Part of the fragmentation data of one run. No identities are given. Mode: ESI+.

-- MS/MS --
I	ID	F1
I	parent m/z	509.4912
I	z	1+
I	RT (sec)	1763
m/z (Th)	abundance
109.1186	27
123.1200	23
126.9936	26
137.0343	26
141.1541	50
155.0956	41
211.2142	56
225.2766	30
249.2990	38
267.2437	95
283.2302	100
441.3132	28
491.4114	46
509.4959	72

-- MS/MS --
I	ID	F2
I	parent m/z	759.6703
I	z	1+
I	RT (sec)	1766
m/z (Th)	abundance
665.6068	31
683.6332	41
701.6275	100
741.5990	5

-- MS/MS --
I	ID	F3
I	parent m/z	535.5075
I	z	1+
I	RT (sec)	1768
m/z (Th)	abundance
251.2206	14
261.2880	13
265.2003	7
267.2253	7
279.2065	33
281.1418	9
293.3078	12
309.2758	9
341.2646	10
343.1422	10
399.3546	24
411.2777	11
467.2914	100
517.4257	43

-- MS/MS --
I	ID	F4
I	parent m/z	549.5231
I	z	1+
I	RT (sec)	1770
m/z (Th)	abundance
123.1198	10
135.1372	11
225.1581	26
261.3033	27
279.2292	63
293.2880	16
311.1823	11
321.2375	15
323.2381	16
341.2059	11
425.2673	10
481.3138	100
530.6721	11
531.5032	36

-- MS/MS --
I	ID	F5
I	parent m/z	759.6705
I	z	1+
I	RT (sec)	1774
m/z (Th)	abundance
665.6417	30
683.6684	42
701.6298	100

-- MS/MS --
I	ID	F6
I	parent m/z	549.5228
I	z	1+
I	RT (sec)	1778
m/z (Th)	abundance
137.1037	7
237.1983	8
239.2815	8
261.3216	24
265.2453	14
279.1851	50
293.2652	15
321.3438	7
323.3105	13
341.2567	8
425.3348	12
481.3326	100
531.4248	50
532.4863	10

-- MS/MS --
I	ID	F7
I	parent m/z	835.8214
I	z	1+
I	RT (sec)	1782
m/z (Th)	abundance
411.3581	7
535.6293	6
549.7474	6
550.5745	6
553.8591	7
627.7000	6
777.7905	6
800.0112	12
803.8627	6
805.0000	7
807.4265	13
817.7458	100
818.8387	43
826.7773	7

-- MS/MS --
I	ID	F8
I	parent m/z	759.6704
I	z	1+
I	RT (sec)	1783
m/z (Th)	abundance
665.6343	31
683.6725	41
701.6321	100
702.3823	5

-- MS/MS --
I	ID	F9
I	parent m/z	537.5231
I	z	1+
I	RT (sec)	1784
m/z (Th)	abundance
137.0387	9
151.0950	10
154.9945	8
211.1605	17
235.2077	7
267.2985	27
271.2229	10
309.2317	7
311.2613	100
469.3315	27
477.1846	8
504.1144	18
519.3120	49
520.1840	39

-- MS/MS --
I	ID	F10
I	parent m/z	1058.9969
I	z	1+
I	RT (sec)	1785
m/z (Th)	abundance
638.3628	8
791.2968	6
802.8466	10
805.0358	6
879.0883	9
1017.5491	16
1018.7726	8
1022.7944	19
1023.9690	9
1030.2708	7
1030.8868	7
1040.3187	14
1041.0847	100
1042.1775	60

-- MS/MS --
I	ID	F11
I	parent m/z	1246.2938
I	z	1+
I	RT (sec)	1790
m/z (Th)	abundance
615.7812	6
651.6808	12
669.6564	100
1210.2201	5
1227.7043	7
1228.3345	71

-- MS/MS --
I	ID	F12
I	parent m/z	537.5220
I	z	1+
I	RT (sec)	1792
m/z (Th)	abundance
123.1143	20
141.1618	16
151.1934	15
155.1232	21
211.1506	24
249.3018	14
267.2560	15
271.2233	22
297.3198	26
311.1957	100
468.5063	14
469.4120	20
519.4103	49
520.2158	50

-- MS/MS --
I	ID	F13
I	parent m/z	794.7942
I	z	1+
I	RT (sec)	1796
m/z (Th)	abundance
92.0651	43
158.1523	44
243.7471	50
275.3412	55
403.6753	45
465.8535	46
537.6047	100
540.3458	47
662.0424	49
776.8663	78

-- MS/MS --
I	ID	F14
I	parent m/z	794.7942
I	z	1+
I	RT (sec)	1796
m/z (Th)	abundance
423.2002	7
426.4976	5
507.4769	14
521.4698	9
535.5543	17
538.3511	8
540.5319	7
727.6348	6
735.5085	15
758.7925	6
764.8865	8
766.7421	6
776.7264	100
777.7408	31

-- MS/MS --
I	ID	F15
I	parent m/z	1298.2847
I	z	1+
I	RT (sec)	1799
m/z (Th)	abundance
555.7029	9
573.6227	8
613.7692	15
631.7881	13
649.7341	16
667.6998	10
687.8183	12
705.8059	16
723.8038	27
741.8174	30
1206.3108	14
1224.3506	26
1262.3608	16
1280.2762	100

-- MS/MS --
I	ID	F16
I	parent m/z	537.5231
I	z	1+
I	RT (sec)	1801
m/z (Th)	abundance
123.1372	23
141.1525	28
151.0224	19
155.1627	17
211.1849	31
225.2523	17
235.2631	16
249.1274	32
267.2401	55
282.0518	18
311.3529	100
478.1165	21
519.4543	66
520.2996	67

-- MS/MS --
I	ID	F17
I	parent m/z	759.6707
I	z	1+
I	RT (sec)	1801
m/z (Th)	abundance
665.6822	32
683.6980	42
701.6850	100

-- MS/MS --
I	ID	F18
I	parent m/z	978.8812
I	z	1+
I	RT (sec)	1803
m/z (Th)	abundance
282.2681	10
679.5931	100
693.6187	10
960.8107	8
961.9330	14

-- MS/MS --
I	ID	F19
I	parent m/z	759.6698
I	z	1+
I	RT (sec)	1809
m/z (Th)	abundance
665.6290	30
683.6475	40
701.6422	100
702.2945	4

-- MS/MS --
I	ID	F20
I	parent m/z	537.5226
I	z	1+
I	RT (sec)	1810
m/z (Th)	abundance
123.1264	30
155.0514	23
211.1934	37
249.2335	28
267.2991	49
271.1094	18
281.1570	20
311.2385	51
469.3358	44
501.5253	21
504.1456	28
519.3918	100
520.2715	84
528.0115	20

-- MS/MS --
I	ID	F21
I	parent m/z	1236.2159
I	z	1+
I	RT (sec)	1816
m/z (Th)	abundance
551.6689	4
553.6084	12
555.5620	5
609.6948	7
627.6606	23
629.7014	9
645.6776	13
663.6773	100
665.6919	21
1200.1936	7
1218.2444	80

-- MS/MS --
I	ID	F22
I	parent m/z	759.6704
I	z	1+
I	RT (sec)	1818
m/z (Th)	abundance
665.6223	32
683.6417	42
701.6237	100

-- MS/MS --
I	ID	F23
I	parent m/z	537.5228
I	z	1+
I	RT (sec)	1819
m/z (Th)	abundance
123.1259	17
141.0562	14
155.1929	23
211.1630	41
225.2185	14
249.2086	28
267.3036	61
281.0727	24
311.3210	50
469.3878	50
504.1637	28
519.3817	100
520.2034	69
528.2131	17

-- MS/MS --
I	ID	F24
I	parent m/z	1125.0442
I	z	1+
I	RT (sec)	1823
m/z (Th)	abundance
648.5261	4
853.8050	4
868.9194	6
940.0955	5
1065.0703	7
1079.1770	8
1085.3130	6
1089.0730	9
1090.0073	6
1093.0891	4
1095.0641	5
1097.0354	7
1107.1267	100
1108.1749	16

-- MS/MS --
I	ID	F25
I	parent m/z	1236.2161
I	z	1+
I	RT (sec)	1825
m/z (Th)	abundance
551.6342	4
553.5596	11
609.6790	7
627.6241	22
629.6699	7
645.6829	8
663.6578	100
665.6288	22
957.6948	4
1200.2085	8
1218.2140	85

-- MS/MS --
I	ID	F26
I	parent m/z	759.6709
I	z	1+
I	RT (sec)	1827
m/z (Th)	abundance
665.6147	31
683.6391	42
701.6519	100

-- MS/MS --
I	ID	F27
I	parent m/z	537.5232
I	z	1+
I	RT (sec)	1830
m/z (Th)	abundance
137.0021	18
141.0831	26
155.0474	25
183.2351	24
211.1238	45
249.2653	43
253.2575	17
267.3215	71
271.2383	22
311.2672	79
469.2785	33
519.3809	100
520.2055	38
528.1240	17

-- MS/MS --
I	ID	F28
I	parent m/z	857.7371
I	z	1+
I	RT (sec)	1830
m/z (Th)	abundance
415.4277	4
429.4000	4
441.3689	100
443.3819	18
590.8149	5
591.5010	76
593.4648	10
839.8466	14

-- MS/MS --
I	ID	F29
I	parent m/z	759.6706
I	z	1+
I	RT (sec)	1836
m/z (Th)	abundance
665.6470	30
683.6514	45
701.6436	100

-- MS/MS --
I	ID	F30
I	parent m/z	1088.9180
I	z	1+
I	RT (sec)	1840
m/z (Th)	abundance
528.5120	15
546.4856	63
1035.0013	6
1052.9476	22
1070.9739	100

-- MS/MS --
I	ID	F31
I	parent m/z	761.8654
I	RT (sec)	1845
m/z (Th)	abundance
760.6398	1
760.8617	100
761.1310	1
761.1967	1
761.3224	1
761.3859	1
761.4456	1
761.5103	1
761.5724	1
761.6544	1
761.8643	63

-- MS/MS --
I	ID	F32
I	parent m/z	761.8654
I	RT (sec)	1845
m/z (Th)	abundance
667.7953	44
685.7827	48
703.6674	100

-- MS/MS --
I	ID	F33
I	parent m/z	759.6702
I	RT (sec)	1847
m/z (Th)	abundance
665.6967	32
683.6909	45
701.7004	100

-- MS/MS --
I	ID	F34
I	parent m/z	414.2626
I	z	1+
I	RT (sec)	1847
m/z (Th)	abundance
216.0813	15
297.3620	4
395.3598	37
396.3125	88
397.2784	47
414.2667	100

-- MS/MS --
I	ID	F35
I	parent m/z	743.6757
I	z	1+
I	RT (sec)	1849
m/z (Th)	abundance
667.6361	65
674.4025	10
685.5966	100
725.6304	17

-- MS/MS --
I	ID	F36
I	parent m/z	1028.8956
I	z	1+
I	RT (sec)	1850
m/z (Th)	abundance
500.5260	5
542.5086	7
974.9644	9
992.9801	29
1010.9449	100

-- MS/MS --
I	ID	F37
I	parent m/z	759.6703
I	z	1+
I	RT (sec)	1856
m/z (Th)	abundance
102.1273	5
384.3252	100
401.3514	78
466.0833	4
651.5462	5
665.5972	22

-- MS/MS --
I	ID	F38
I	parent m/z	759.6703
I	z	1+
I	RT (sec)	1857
m/z (Th)	abundance
665.6353	30
683.6392	44
701.6364	100
702.4105	5

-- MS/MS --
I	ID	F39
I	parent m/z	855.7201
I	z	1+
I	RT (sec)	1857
m/z (Th)	abundance
165.0907	8
191.0699	14
309.1116	6
311.1270	17
323.1272	30
325.1426	57
337.1429	10
365.1737	9
561.4291	8
576.4164	16
577.4244	16
589.4238	92
827.7260	9
855.7191	100

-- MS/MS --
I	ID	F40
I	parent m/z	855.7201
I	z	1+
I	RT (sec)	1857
m/z (Th)	abundance
311.0897	5
325.0901	21
577.4815	14
589.4448	100
827.7887	15
837.8338	14
838.6108	6

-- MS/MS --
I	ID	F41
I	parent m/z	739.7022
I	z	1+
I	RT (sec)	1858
m/z (Th)	abundance
100.1115	8
132.1382	4
364.3567	12
381.3830	48
608.6689	30
645.6276	100

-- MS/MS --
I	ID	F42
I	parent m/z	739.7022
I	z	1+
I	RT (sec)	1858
m/z (Th)	abundance
681.6917	100

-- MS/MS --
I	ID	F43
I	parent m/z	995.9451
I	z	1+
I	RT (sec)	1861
m/z (Th)	abundance
937.9143	17
960.1223	12
977.2878	42
978.0958	100
979.0049	35

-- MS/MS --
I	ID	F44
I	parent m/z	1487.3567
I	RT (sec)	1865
m/z (Th)	abundance
1486.5852	100
1487.4485	100

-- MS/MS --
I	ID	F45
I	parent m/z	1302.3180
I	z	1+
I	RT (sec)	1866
m/z (Th)	abundance
613.6493	6
615.6556	10
633.7979	6
651.6444	20
669.6900	11
689.7786	6
707.6855	12
725.7615	20
743.8183	26
1210.2948	8
1228.2751	34
1266.3572	8
1284.3025	100
1285.0951	6

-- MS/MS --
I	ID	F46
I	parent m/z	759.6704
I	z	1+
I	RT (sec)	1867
m/z (Th)	abundance
665.6432	30
683.6293	39
701.6414	100

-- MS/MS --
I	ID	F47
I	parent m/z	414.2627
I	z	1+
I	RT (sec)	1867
m/z (Th)	abundance
109.1387	4
216.0227	15
217.1071	4
297.1910	3
395.3683	43
396.2868	84
397.2818	51
414.2601	100

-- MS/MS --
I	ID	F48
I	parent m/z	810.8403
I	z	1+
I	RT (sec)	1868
m/z (Th)	abundance
809.8380	1
810.3339	1
810.4050	1
810.4741	1
810.5424	1
810.6041	1
810.8411	100
811.1378	1
811.2018	1
811.2754	1

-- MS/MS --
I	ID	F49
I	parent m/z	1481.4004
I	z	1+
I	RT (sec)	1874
m/z (Th)	abundance
155.0205	73
181.8709	74
238.8152	80
339.7769	69
562.2176	74
674.0280	76
827.0630	91
839.1783	78
1155.9803	100
1266.5844	85
1302.2183	77
1303.2760	84
1381.9991	80
1438.3899	74

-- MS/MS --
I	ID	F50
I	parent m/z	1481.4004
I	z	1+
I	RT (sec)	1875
m/z (Th)	abundance
1012.1875	1
1082.2623	1
1153.1411	1
1190.0848	1
1214.0452	1
1215.8545	1
1412.9304	1
1423.3271	2
1445.3428	2
1449.4656	2
1462.6588	4
1463.4274	16
1464.2423	3
1481.3857	100

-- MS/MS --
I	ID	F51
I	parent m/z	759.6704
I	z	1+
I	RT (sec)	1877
m/z (Th)	abundance
97.1009	4
102.1272	6
355.3010	5
384.3252	100
401.3514	85
461.5318	4
665.5952	24
754.2190	4
759.6637	20

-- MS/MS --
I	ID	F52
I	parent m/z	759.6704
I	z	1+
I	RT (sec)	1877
m/z (Th)	abundance
665.6593	30
683.6902	40
701.6711	100

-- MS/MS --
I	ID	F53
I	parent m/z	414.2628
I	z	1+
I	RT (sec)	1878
m/z (Th)	abundance
109.1422	4
216.1100	18
241.2012	4
395.3536	47
396.3016	100
397.2780	64

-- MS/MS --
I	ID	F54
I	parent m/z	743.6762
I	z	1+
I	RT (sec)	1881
m/z (Th)	abundance
667.6459	71
674.3309	12
675.3517	5
685.6309	100
725.6507	11

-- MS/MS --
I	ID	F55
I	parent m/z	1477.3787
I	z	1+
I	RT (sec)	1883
m/z (Th)	abundance
1475.3201	81
1475.5079	80
1475.8234	100

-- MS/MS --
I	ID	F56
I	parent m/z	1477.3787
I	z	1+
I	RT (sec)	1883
m/z (Th)	abundance
1459.3304	100
1460.2711	17

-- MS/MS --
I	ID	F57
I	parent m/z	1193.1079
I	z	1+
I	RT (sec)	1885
m/z (Th)	abundance
90.0044	70
145.9001	92
206.0172	72
250.1924	72
338.4129	71
634.9862	75
643.2123	70
674.7892	76
698.5400	72
806.4789	70
827.1364	100
923.1878	79
940.7184	78
971.1896	81

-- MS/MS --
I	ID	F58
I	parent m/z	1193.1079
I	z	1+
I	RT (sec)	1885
m/z (Th)	abundance
936.9282	4
939.1039	6
1125.4363	5
1133.0094	8
1135.0626	7
1147.4536	5
1149.4316	6
1157.4052	10
1158.2844	10
1161.0151	7
1164.8794	7
1175.0287	100
1175.9365	20
1183.8245	6

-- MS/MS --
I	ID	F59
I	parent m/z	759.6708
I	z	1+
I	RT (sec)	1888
m/z (Th)	abundance
665.6503	33
683.6844	43
701.6334	100

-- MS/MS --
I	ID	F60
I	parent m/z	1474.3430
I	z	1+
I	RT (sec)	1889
m/z (Th)	abundance
838.0979	9
1219.2545	10
1220.2343	15
1222.3142	12
1405.6509	11
1408.2314	9
1414.5206	9
1416.7611	11
1439.6046	13
1447.4185	9
1456.6091	63
1457.3712	100
1458.2994	36
1466.6985	13

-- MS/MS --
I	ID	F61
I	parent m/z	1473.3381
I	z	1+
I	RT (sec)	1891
m/z (Th)	abundance
140.1257	84
214.1496	72
273.2490	82
515.4203	86
529.7305	78
553.6739	84
572.4041	76
573.2760	88
647.1127	87
711.2297	72
776.6012	77
995.7604	73
1121.0573	78
1312.1630	100

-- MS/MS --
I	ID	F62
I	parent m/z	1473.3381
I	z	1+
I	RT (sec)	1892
m/z (Th)	abundance
609.5629	2
1045.0334	3
1222.2095	3
1311.4247	2
1385.9675	2
1413.3481	2
1415.3278	5
1437.2727	4
1441.2028	4
1454.3967	3
1455.3499	24
1456.2562	6
1463.6104	2
1473.3291	100

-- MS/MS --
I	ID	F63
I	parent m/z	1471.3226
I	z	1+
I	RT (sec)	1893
m/z (Th)	abundance
564.6021	14
867.4055	11
877.6112	11
921.5996	13
1189.1987	8
1198.8604	9
1320.3134	8
1410.8326	11
1413.3506	12
1436.1117	10
1440.7039	9
1453.3514	21
1454.4581	100
1455.3181	19

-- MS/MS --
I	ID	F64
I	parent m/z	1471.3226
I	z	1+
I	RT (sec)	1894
m/z (Th)	abundance
1029.6058	14
1156.3234	11
1186.1141	18
1204.9303	12
1213.8831	13
1244.9838	12
1310.3676	11
1412.8506	32
1413.5638	15
1435.3883	19
1436.2592	19
1452.6427	38
1453.4600	100
1454.4495	43

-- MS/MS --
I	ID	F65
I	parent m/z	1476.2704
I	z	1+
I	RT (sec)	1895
m/z (Th)	abundance
1475.2225	1
1475.4789	1
1475.6180	1
1475.8136	1
1476.2738	100

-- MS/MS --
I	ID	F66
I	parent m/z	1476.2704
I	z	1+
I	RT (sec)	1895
m/z (Th)	abundance
1476.5187	100

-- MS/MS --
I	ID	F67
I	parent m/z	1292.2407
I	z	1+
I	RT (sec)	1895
m/z (Th)	abundance
551.5884	13
553.6021	17
609.6530	20
611.6653	11
627.6034	18
645.6522	21
683.7906	15
701.6838	34
719.7167	33
737.7125	50
1200.2478	21
1218.2450	38
1256.2545	25
1274.2733	100

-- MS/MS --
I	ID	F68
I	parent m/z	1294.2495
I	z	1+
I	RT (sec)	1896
m/z (Th)	abundance
553.6660	11
610.6650	10
702.7527	14
703.7589	11
719.7194	11
720.7558	15
721.7930	11
737.6877	12
738.7265	23
739.7520	19
1202.3524	18
1220.3110	29
1258.3346	23
1276.3278	100

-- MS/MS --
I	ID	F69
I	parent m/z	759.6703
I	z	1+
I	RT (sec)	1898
m/z (Th)	abundance
665.5929	32
683.6118	44
701.6100	100

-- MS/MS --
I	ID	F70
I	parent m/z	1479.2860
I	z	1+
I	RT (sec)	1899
m/z (Th)	abundance
1476.8309	1
1477.0046	1
1477.1765	2
1477.3457	2
1477.5198	2
1477.6901	2
1479.2854	100

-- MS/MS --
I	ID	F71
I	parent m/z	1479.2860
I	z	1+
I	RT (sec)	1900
m/z (Th)	abundance
1478.4900	100
1479.2749	36

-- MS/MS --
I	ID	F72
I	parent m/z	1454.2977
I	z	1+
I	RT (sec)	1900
m/z (Th)	abundance
847.1108	72
848.1139	71
1026.7301	20
1379.9417	17
1392.0989	20
1395.2054	25
1398.0009	21
1401.0414	16
1412.2039	20
1419.0240	23
1422.9836	20
1436.2705	17
1437.4246	100
1438.4626	63

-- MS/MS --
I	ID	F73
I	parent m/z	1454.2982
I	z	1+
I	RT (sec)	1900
m/z (Th)	abundance
847.1429	27
909.9141	10
1025.8125	7
1045.9924	8
1059.2618	8
1161.3617	8
1163.5391	8
1198.4741	15
1353.2695	8
1400.5448	6
1432.0916	10
1436.1405	100
1437.2129	25
1445.8079	11

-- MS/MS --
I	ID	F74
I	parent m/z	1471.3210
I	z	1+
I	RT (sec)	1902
m/z (Th)	abundance
415.3649	17
846.5714	15
873.1117	38
920.5507	33
929.1299	18
988.7456	41
1041.8776	23
1114.0499	50
1312.0535	43
1417.9788	39
1419.0544	16
1435.9836	45
1438.7355	33
1454.0826	100

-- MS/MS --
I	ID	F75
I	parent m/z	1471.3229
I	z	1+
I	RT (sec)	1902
m/z (Th)	abundance
563.4205	28
577.8115	31
789.2201	46
870.5909	39
900.6461	33
1041.3961	32
1042.9600	25
1118.7783	25
1173.7318	43
1203.6930	52
1214.9819	100
1402.5267	31
1453.2394	71
1454.2964	27

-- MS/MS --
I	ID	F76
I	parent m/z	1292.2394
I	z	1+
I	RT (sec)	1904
m/z (Th)	abundance
553.6158	21
569.6057	12
609.6949	21
611.6946	15
627.5605	16
645.6970	26
683.7094	15
701.7308	31
719.6499	28
737.6841	49
1200.3418	20
1218.2432	36
1256.2584	29
1274.2819	100

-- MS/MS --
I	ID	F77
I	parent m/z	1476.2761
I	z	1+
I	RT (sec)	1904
m/z (Th)	abundance
1471.8795	56
1472.2152	56
1472.5529	57
1473.0710	63
1473.2354	64
1473.4036	54
1473.5765	68
1473.7563	84
1473.9166	56
1474.0870	85
1474.2637	80
1474.4288	76
1474.6112	100
1474.7708	98

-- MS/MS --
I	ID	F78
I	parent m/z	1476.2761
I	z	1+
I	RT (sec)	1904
m/z (Th)	abundance
513.3348	18
747.4312	17
914.7865	12
1224.0858	15
1315.4423	100
1316.3889	56
1317.4863	53
1415.7080	22
1418.0470	11
1432.8245	11
1446.3687	13
1447.5016	10
1459.4310	21
1460.4551	44

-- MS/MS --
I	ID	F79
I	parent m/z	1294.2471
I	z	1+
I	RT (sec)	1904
m/z (Th)	abundance
553.6682	9
629.7183	9
646.6729	10
702.8040	10
703.6877	10
720.6960	14
737.6792	9
738.7077	24
739.7250	11
1202.1949	21
1220.3809	28
1258.2245	25
1276.2673	100
1294.2423	18

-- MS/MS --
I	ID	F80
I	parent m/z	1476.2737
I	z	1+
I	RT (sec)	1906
m/z (Th)	abundance
1475.4761	1
1475.5916	1
1475.8181	1
1476.2738	100

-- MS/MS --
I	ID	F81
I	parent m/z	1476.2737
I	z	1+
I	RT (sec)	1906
m/z (Th)	abundance
1476.5305	100

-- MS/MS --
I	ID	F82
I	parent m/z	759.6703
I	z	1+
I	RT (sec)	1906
m/z (Th)	abundance
665.6299	31
683.6663	44
701.6342	100
702.3857	4

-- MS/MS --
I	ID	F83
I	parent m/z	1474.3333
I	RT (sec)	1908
m/z (Th)	abundance
747.2266	100
747.9509	12
873.9419	13
1193.2782	9
1252.5287	10
1332.2114	11
1360.9235	15
1405.9929	9
1407.6295	9
1409.7336	11
1420.1981	9
1444.3356	9
1456.1704	80
1457.3197	23

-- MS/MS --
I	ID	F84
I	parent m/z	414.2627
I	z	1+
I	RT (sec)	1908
m/z (Th)	abundance
97.0716	4
109.0479	5
215.9684	17
395.3464	30
396.2841	83
397.2527	46
414.2679	100

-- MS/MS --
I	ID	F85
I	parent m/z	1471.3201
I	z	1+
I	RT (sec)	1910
m/z (Th)	abundance
566.4557	32
619.7910	31
795.7947	27
1028.1255	33
1152.3541	31
1217.3881	32
1243.2621	30
1283.8550	35
1396.6431	62
1420.1833	55
1425.6550	27
1426.3578	29
1454.0300	51
1455.0498	100

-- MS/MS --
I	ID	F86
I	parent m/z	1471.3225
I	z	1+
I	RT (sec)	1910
m/z (Th)	abundance
647.3101	15
651.9415	16
1187.9325	16
1192.2054	21
1211.9680	17
1273.9475	22
1309.1497	23
1403.7300	25
1412.5933	16
1435.8352	25
1452.4918	21
1453.7186	100
1455.0146	17
1462.4476	48

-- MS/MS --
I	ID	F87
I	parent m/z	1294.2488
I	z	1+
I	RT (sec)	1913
m/z (Th)	abundance
554.5916	9
628.6727	9
646.7635	10
703.6814	9
720.7293	11
737.7357	10
738.6813	14
739.6698	14
880.4481	26
1202.2245	12
1220.3245	24
1258.1818	19
1276.1718	100
1277.0153	9

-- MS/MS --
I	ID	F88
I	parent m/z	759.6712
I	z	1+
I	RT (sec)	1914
m/z (Th)	abundance
102.1269	5
355.2954	7
384.3251	100
401.3519	70
665.5979	24

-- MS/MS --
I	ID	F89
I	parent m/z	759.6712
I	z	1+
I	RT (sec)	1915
m/z (Th)	abundance
665.6570	30
683.6442	42
701.6483	100

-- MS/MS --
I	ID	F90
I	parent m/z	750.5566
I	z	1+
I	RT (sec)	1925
m/z (Th)	abundance
483.5085	15
649.9470	10
663.5372	36
680.7235	10
682.5435	10
690.5350	11
692.6040	15
705.5710	10
718.4490	9
722.4993	17
731.9484	47
732.7433	100
733.6445	27
741.3273	9

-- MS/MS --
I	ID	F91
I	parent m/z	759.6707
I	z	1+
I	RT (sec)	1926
m/z (Th)	abundance
665.6223	30
683.6377	42
701.6256	100
702.2902	4

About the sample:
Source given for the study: soil microbial community
Instrument: LTQ Orbitrap Velos Pro
Treatment: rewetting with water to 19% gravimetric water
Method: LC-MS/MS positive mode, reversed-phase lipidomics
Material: arid grassland soil
Time: 180 min after wet-up
Dataset: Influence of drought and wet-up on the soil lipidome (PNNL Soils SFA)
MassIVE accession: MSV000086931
